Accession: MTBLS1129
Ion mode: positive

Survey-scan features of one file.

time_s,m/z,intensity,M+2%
246,636.992,1.2e5,-
246,653.599,1.2e5,-
246,805.992,1.1e5,-
246,649.402,1.0e5,-
246,645.369,1.0e5,-
246,801.226,9.9e4,-
246,780.460,9.2e4,-
246,806.978,9.2e4,-
246,540.164,9.2e4,-
246,541.005,8.8e4,-
246,647.430,7.8e4,-
246,544.834,7.7e4,-
246,527.992,7.4e4,-
246,657.205,6.5e4,-
246,649.575,6.4e4,-
246,629.987,6.3e4,-
246,640.766,6.1e4,-
246,645.172,5.9e4,-
246,560.841,5.7e4,-
246,637.767,5.6e4,-
246,530.826,5.5e4,-
246,624.982,5.2e4,-
246,746.795,4.5e4,-
246,540.998,1.1e5,-
246,812.487,1.1e5,-
246,817.480,1.1e5,-
246,816.999,1.1e5,-
246,657.381,1.0e5,-
246,535.331,1.0e5,-
246,800.972,9.0e4,-
246,812.240,9.0e4,-
246,551.173,8.8e4,-
246,633.590,8.7e4,-
246,544.663,8.2e4,-
246,811.249,8.0e4,-
246,646.574,6.9e4,-
246,638.792,6.8e4,-
246,314.866,6.6e4,-
246,547.668,6.5e4,-
246,546.678,5.9e4,-
246,656.238,5.5e4,-
246,650.380,5.4e4,-
246,550.668,5.2e4,-
246,656.378,5.1e4,-
246,717.102,3.9e4,-
246,666.388,1.2e5,-
246,664.619,1.2e5,-
246,658.783,1.1e5,-
246,802.480,1.1e5,-
246,658.583,1.1e5,-
246,828.487,1.1e5,-
246,662.985,1.1e5,-
246,658.384,1.0e5,-
246,542.664,1.0e5,-
246,542.835,8.8e4,-
246,828.005,8.3e4,-
246,823.242,8.2e4,-
246,826.014,7.9e4,-
246,545.667,7.7e4,-
246,539.998,7.6e4,-
246,549.164,7.6e4,-
246,556.341,7.6e4,-
246,692.920,7.3e4,-
246,659.381,7.1e4,-
246,647.597,6.6e4,-
246,554.841,6.6e4,-
246,666.186,6.5e4,-
246,655.378,6.4e4,-
246,294.514,6.3e4,-
246,428.261,5.3e4,-
246,551.835,5.2e4,-
246,828.238,5.1e4,-
246,813.474,5.0e4,-
246,102.066,3.8e4,-
247,670.018,1.0e5,-
247,828.742,1.0e5,-
247,824.490,1.0e5,-
247,943.571,1.0e5,-
247,671.210,9.9e4,-
247,604.865,8.8e4,-
247,839.492,8.8e4,-
247,758.958,8.3e4,-
247,675.194,8.1e4,-
247,667.789,7.8e4,-
247,556.023,7.5e4,-
247,568.856,7.2e4,-
247,671.389,7.2e4,-
247,671.787,6.4e4,-
247,822.982,5.9e4,-
247,545.506,5.8e4,-
247,674.989,5.3e4,-
247,344.218,4.9e4,-
247,552.669,4.6e4,-
247,270.837,4.2e4,-
247,665.210,4.1e4,-
247,833.011,1.1e5,-
247,672.012,1.1e5,-
247,680.015,1.0e5,-
247,550.171,1.0e5,-
247,557.684,1.0e5,-
247,682.426,1.0e5,-
247,676.393,9.9e4,-
247,554.675,9.3e4,-
247,682.230,9.2e4,-
247,670.221,9.1e4,-
247,987.597,8.3e4,-
247,565.678,7.2e4,-
247,780.971,7.2e4,-
247,736.946,7.1e4,-
247,834.507,7.0e4,-
247,673.221,6.8e4,-
247,833.995,6.5e4,-
247,555.844,6.4e4,-
247,566.511,5.8e4,-
247,846.999,5.4e4,-
247,358.891,4.2e4,-
247,564.848,1.2e5,-
247,683.021,1.2e5,-
247,850.755,1.2e5,-
247,679.814,1.2e5,-
247,557.510,1.2e5,-
247,675.614,1.1e5,-
247,562.012,1.1e5,-
247,570.355,1.1e5,-
247,560.179,1.1e5,-
247,691.822,1.0e5,-
247,567.681,9.6e4,-
247,683.420,9.6e4,-
247,846.513,9.3e4,-
247,859.033,9.2e4,-
247,848.030,9.0e4,-
247,676.191,7.6e4,-
247,680.396,7.4e4,-
247,660.005,7.3e4,-
247,845.255,7.2e4,-
247,680.593,6.5e4,-
247,684.993,6.1e4,-
247,844.998,5.7e4,-
247,221.641,5.5e4,-
247,329.541,5.4e4,-
247,573.351,5.4e4,-
247,835.486,5.0e4,-
247,869.017,4.7e4,-
247,375.228,4.4e4,-
247,485.295,4.3e4,-
247,790.820,4.2e4,-
247,844.000,4.2e4,-
248,692.025,1.2e5,-
248,569.352,1.1e5,-
248,861.759,1.1e5,-
248,688.419,1.0e5,-
248,577.682,1.0e5,-
248,692.223,9.7e4,-
248,680.817,9.7e4,-
248,689.396,9.3e4,-
248,572.016,9.2e4,-
248,648.895,9.0e4,-
248,691.036,8.9e4,-
248,855.023,8.8e4,-
248,574.183,8.5e4,-
248,861.023,8.5e4,-
248,699.841,8.3e4,-
248,590.868,8.0e4,-
248,567.517,8.0e4,-
248,861.506,7.9e4,-
248,697.629,7.9e4,-
248,571.349,7.9e4,-
248,569.518,7.8e4,-
248,872.023,7.6e4,-
248,693.803,7.5e4,-
248,561.847,7.1e4,-
248,856.264,6.8e4,-
248,578.679,6.8e4,-
248,580.691,6.5e4,-
248,681.394,6.3e4,-
248,441.268,6.1e4,-
248,323.867,5.4e4,-
248,681.794,4.9e4,-
248,415.255,4.7e4,-
248,494.803,4.7e4,-
248,338.544,4.2e4,-
248,572.186,1.3e5,-
248,700.828,1.2e5,-
248,693.232,1.0e5,-
248,576.689,9.9e4,-
248,872.766,9.4e4,-
248,696.436,9.2e4,-
248,584.191,9.2e4,-
248,846.501,8.2e4,-
248,697.223,8.0e4,-
248,714.933,7.9e4,-
248,576.853,7.8e4,-
248,700.038,7.7e4,-
248,870.036,7.7e4,-
248,689.619,7.3e4,-
248,459.282,6.8e4,-
248,867.270,6.5e4,-
248,575.185,6.4e4,-
248,802.986,6.3e4,-
248,124.079,6.1e4,-
248,279.842,6.0e4,-
248,857.503,4.5e4,-
248,882.283,1.3e5,-
248,881.548,1.2e5,-
248,701.825,1.2e5,-
248,585.027,1.2e5,-
248,579.523,1.1e5,-
248,706.232,1.0e5,-
248,708.643,1.0e5,-
248,702.608,9.2e4,-
248,585.687,8.7e4,-
248,702.030,8.3e4,-
248,702.411,8.0e4,-
248,698.408,7.6e4,-
248,718.236,7.5e4,-
248,868.513,7.3e4,-
248,705.242,7.2e4,-
248,585.193,7.0e4,-
248,450.276,6.9e4,-
248,588.045,6.4e4,-
248,698.209,6.4e4,-
248,703.008,6.1e4,-
248,146.093,6.1e4,-
248,588.860,5.6e4,-
248,596.028,5.5e4,-
248,591.046,5.3e4,-
248,709.436,1.2e5,-
248,893.294,1.2e5,-
248,494.303,1.1e5,-
248,710.632,1.1e5,-
248,586.687,1.1e5,79
248,718.642,1.0e5,-
248,711.414,1.0e5,-
248,472.288,9.6e4,-
248,883.773,9.4e4,-
248,589.695,9.0e4,-
248,709.832,8.6e4,-
248,586.863,8.4e4,-
248,595.201,8.0e4,-
248,877.034,8.0e4,-
248,155.098,7.9e4,-
248,584.022,7.7e4,-
248,591.695,7.7e4,-
248,560.847,7.4e4,-
248,596.194,7.3e4,-
248,719.220,7.2e4,-
248,719.416,7.2e4,-
248,599.871,7.0e4,-
248,598.868,6.9e4,-
248,714.043,6.6e4,-
248,892.051,6.5e4,-
248,890.533,6.5e4,-
248,707.012,6.4e4,-
248,589.529,6.4e4,-
248,883.525,6.2e4,-
248,331.201,6.1e4,-
248,590.703,6.0e4,-
248,592.694,6.0e4,-
248,703.409,5.9e4,-
248,682.079,5.3e4,-
248,847.014,5.2e4,-
248,594.549,5.2e4,-
248,599.037,4.9e4,-
248,878.024,4.8e4,-
248,168.106,4.4e4,-
249,718.444,1.2e5,-
249,903.311,1.2e5,-
249,353.216,1.0e5,-
249,594.197,1.0e5,-
249,727.447,9.3e4,-
249,692.920,8.9e4,-
249,726.451,8.8e4,-
249,728.234,8.5e4,-
249,612.879,8.5e4,-
249,723.840,8.3e4,-
249,724.043,8.2e4,-
249,587.029,7.7e4,-
249,597.201,7.2e4,-
249,905.048,6.7e4,-
249,894.531,6.3e4,-
249,715.416,6.1e4,-
249,591.194,6.1e4,-
249,609.703,6.0e4,-
249,716.017,5.9e4,-
249,720.218,5.9e4,-
249,715.235,5.8e4,-
249,725.422,5.6e4,-
249,603.697,5.0e4,-
249,687.761,4.6e4,-
249,594.030,1.2e5,-
249,714.436,1.2e5,-
249,914.567,1.2e5,-
249,717.448,1.1e5,-
249,904.296,1.1e5,-
249,598.698,9.8e4,-
249,610.703,9.3e4,-
249,601.535,9.2e4,-
249,602.709,8.2e4,-
249,609.874,8.0e4,-
249,735.062,8.0e4,-
249,905.791,7.9e4,-
249,732.643,7.7e4,-
249,735.845,7.7e4,-
249,603.202,6.7e4,-
249,605.715,6.7e4,-
249,724.419,6.3e4,-
249,733.423,6.2e4,-
249,899.049,6.1e4,-
249,720.417,5.6e4,-
249,729.225,5.5e4,-
249,300.190,5.4e4,-
249,605.557,4.9e4,-
249,900.034,4.8e4,-
249,190.119,4.3e4,-
249,511.988,4.2e4,-
249,736.053,1.2e5,-
249,926.560,1.2e5,-
249,614.379,1.2e5,-
249,914.318,1.1e5,-
249,925.323,1.1e5,-
249,613.376,1.1e5,-
249,915.303,1.0e5,-
249,608.875,1.0e5,-
249,926.308,9.8e4,-
249,732.444,9.4e4,-
249,606.202,9.0e4,-
249,611.706,9.0e4,-
249,617.213,8.9e4,-
249,606.039,8.9e4,-
249,744.068,8.6e4,-
249,745.838,8.3e4,-
249,735.265,8.0e4,-
249,610.875,7.8e4,-
249,916.050,7.4e4,-
249,618.214,7.1e4,-
249,624.361,5.9e4,-
249,914.065,5.8e4,-
249,615.564,5.8e4,-
249,428.267,4.6e4,-
249,729.423,4.4e4,-
249,702.770,4.1e4,-
249,358.897,3.3e4,-
250,937.568,1.2e5,-
250,616.211,1.1e5,-
250,925.579,1.0e5,-
250,613.548,9.9e4,-
250,620.716,9.6e4,-
250,621.708,9.6e4,-
250,616.379,9.5e4,-
250,615.203,9.4e4,-
250,936.333,9.3e4,-
250,741.450,9.2e4,-
250,743.866,8.7e4,-
250,744.654,8.2e4,-
250,615.374,7.9e4,-
250,937.320,7.9e4,-
250,617.381,7.8e4,-
250,620.878,7.8e4,-
250,618.046,7.6e4,-
250,397.239,7.4e4,-
250,746.057,7.3e4,-
250,621.885,6.9e4,-
250,745.637,6.7e4,-
250,627.572,6.7e4,-
250,737.243,6.6e4,-
250,741.653,6.4e4,-
250,740.459,6.3e4,-
250,623.067,6.0e4,-
250,746.437,6.0e4,-
250,627.392,5.5e4,-
250,742.434,5.3e4,-
250,921.064,5.1e4,-
250,751.040,4.5e4,-
250,629.052,1.1e5,-
250,753.864,1.0e5,-
250,936.580,1.0e5,-
250,634.895,9.5e4,-
250,947.335,9.3e4,-
250,948.325,9.3e4,-
250,636.384,9.2e4,-
250,947.586,9.1e4,-
250,753.468,9.0e4,-
250,752.669,8.7e4,-
250,755.442,8.4e4,-
250,623.379,8.0e4,-
250,632.713,8.0e4,-
250,754.442,7.9e4,-
250,629.713,6.7e4,-
250,625.210,6.7e4,-
250,750.256,6.7e4,-
250,631.717,6.7e4,-
250,949.075,6.6e4,-
250,638.053,6.5e4,-
250,620.063,6.4e4,-
250,626.211,6.1e4,-
250,754.061,6.0e4,-
250,949.815,5.7e4,-
250,622.358,5.5e4,-
250,629.865,5.2e4,-
250,759.441,5.2e4,-
